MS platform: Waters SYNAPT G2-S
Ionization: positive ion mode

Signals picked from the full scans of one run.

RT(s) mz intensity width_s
26 290.856 1.2e2 16
46 274.091 1.9e3 24
46 185.041 1.7e3 17
51 146.117 1.9e3 17
51 124.039 1.9e3 17
51 183.073 1.8e3 25
51 188.091 1.7e3 13
51 186.076 1.5e3 13
51 263.109 1.4e3 20
51 176.128 1.1e3 20
51 155.045 1.1e3 20
51 491.084 1.0e3 24
51 289.148 9.6e2 24
54 322.038 1.7e3 17
59 159.065 1.2e3 25
59 261.988 7.7e2 20
59 242.982 6.5e2 25
62 197.005 1.4e3 23
62 173.961 1.1e3 20
62 111.007 6.8e2 25
62 145.966 6.6e2 28
66 208.059 6.3e2 28
66 124.991 5.5e2 35
71 303.070 1.8e3 16
71 226.068 1.6e3 25
71 383.093 1.5e3 20
71 227.139 1.4e3 13
71 201.073 1.2e3 32
71 261.144 1.0e3 28
74 198.074 1.9e3 31
74 119.016 1.7e3 12
74 272.122 1.5e3 20
74 281.074 9.4e2 21
74 175.107 5.1e2 23
79 167.081 1.9e3 25
79 196.058 1.1e3 16
79 267.134 1.0e3 16
79 168.981 6.8e2 43
79 251.010 6.4e2 28
79 242.065 6.0e2 21
79 193.930 5.9e2 40
79 330.116 5.5e2 28
79 299.006 5.4e2 23
79 153.911 4.3e2 40
82 113.964 1.2e3 60
82 115.966 6.2e2 20
82 125.986 4.1e2 40
82 236.940 3.4e2 28
87 190.016 1.1e3 36
87 143.002 5.8e2 25
90 166.122 1.8e3 12
90 190.046 1.2e3 15
90 141.958 6.6e2 40
90 206.996 3.1e2 35
94 187.107 1.7e3 20
94 251.137 1.5e3 44
94 195.912 1.4e3 31
94 137.987 1.1e3 51
94 164.986 8.1e2 15
94 182.996 6.3e2 16
94 190.932 6.2e2 28
94 268.909 4.5e2 15
99 316.096 1.7e3 16
99 265.085 1.7e3 25
99 128.071 1.4e3 12
99 413.266 7.2e2 43
99 117.935 4.1e2 31
102 342.117 1.4e3 13
107 283.139 1.5e3 17
110 283.165 1.8e3 34
110 368.097 1.8e3 25
110 158.081 1.7e3 17
110 259.077 1.6e3 62
110 356.134 1.6e3 17
110 292.101 1.5e3 20
115 193.097 1.9e3 24
115 425.103 1.8e3 37
115 162.091 1.8e3 29
115 160.096 1.6e3 35
115 162.021 1.6e3 34
115 165.103 1.1e3 32
115 121.065 1.1e3 82
119 264.122 1.8e3 34
119 312.142 1.6e3 20
119 411.124 1.6e3 24
119 112.076 1.4e3 32
119 239.139 1.3e3 25
119 440.154 1.1e3 34
122 145.064 1.9e3 17
122 267.083 1.8e3 41
122 208.133 1.8e3 25
122 276.122 1.8e3 44
122 304.118 1.7e3 25
122 369.114 1.6e3 29
122 177.102 1.6e3 24
122 133.076 1.6e3 20
122 386.144 1.4e3 34
122 120.044 1.4e3 24
122 164.037 1.3e3 29
122 282.132 1.3e3 25
122 412.123 1.1e3 45
122 410.106 9.9e2 24
127 223.142 1.8e3 17
127 238.143 1.7e3 20
127 467.113 1.6e3 41
127 218.117 1.6e3 17
127 161.059 1.4e3 34
131 396.126 1.6e3 54
131 145.102 1.6e3 62
131 247.095 1.6e3 94
131 421.108 1.5e3 50
131 449.103 1.4e3 37
136 135.081 1.8e3 61
136 278.101 1.8e3 46
136 193.122 9.7e2 81
139 231.112 1.9e3 17
139 284.091 1.3e3 25
144 465.133 1.6e3 29
144 441.134 1.3e3 25
148 423.160 1.8e3 15
148 247.058 1.8e3 29
148 139.075 1.7e3 54
148 295.151 1.4e3 60
148 373.145 1.3e3 54
148 217.085 1.3e3 66
151 189.054 1.7e3 41
151 161.096 1.6e3 62
151 179.106 1.5e3 33
151 293.135 1.5e3 72
151 233.079 1.5e3 37
151 203.070 1.3e3 54
151 253.104 1.3e3 32
151 229.085 1.1e3 57
151 259.057 1.0e3 20
156 296.149 1.9e3 40
156 441.138 1.6e3 37
156 133.065 1.5e3 69
156 273.074 1.5e3 17
156 257.082 9.5e2 25
156 335.145 9.4e2 40
156 163.111 8.3e2 25
156 245.117 5.9e2 49
159 355.099 1.9e3 41
159 187.110 1.5e3 17
159 477.135 1.3e3 29
159 291.120 1.3e3 49
159 301.074 1.2e3 57
159 403.097 1.2e3 25
159 453.171 1.0e3 49
159 237.110 9.7e2 65
164 371.130 1.9e3 41
164 384.131 1.2e3 45
164 195.101 1.0e3 74
164 317.097 8.5e2 29
164 290.140 8.2e2 41
164 309.181 7.1e2 33
168 133.101 1.8e3 57
168 173.096 1.1e3 65
173 255.119 1.8e3 37
173 131.085 1.3e3 54
173 239.125 1.1e3 45
173 346.130 1.1e3 28
173 187.075 6.5e2 48
176 480.184 1.8e3 28
176 297.129 1.7e3 57
176 128.062 1.6e3 57
176 157.101 1.0e3 15
176 121.101 9.2e2 57
176 417.115 9.2e2 37
176 325.162 8.1e2 45
176 280.115 6.6e2 35
176 291.083 6.6e2 20
176 201.090 6.0e2 44
176 328.117 4.7e2 28
176 219.137 3.6e2 48
180 107.085 1.4e3 54
180 304.118 6.6e2 33
180 273.113 6.3e2 40
180 348.147 5.4e2 40
184 405.114 1.4e3 77
184 337.161 1.1e3 28
184 151.111 8.8e2 40
184 447.123 8.0e2 44
184 131.049 7.3e2 33
184 451.157 6.7e2 25
184 235.131 4.8e2 28
184 307.151 3.5e2 56
188 396.166 1.7e3 40
188 461.102 1.6e3 37
188 103.054 8.5e2 48
188 339.139 7.5e2 37
188 429.169 3.9e2 25
193 469.166 1.7e3 17
193 242.079 1.5e3 23
193 247.133 1.4e3 28
193 313.113 1.3e3 13
193 302.140 1.2e3 28
193 315.121 9.9e2 36
193 423.161 9.7e2 20
193 481.214 7.1e2 17
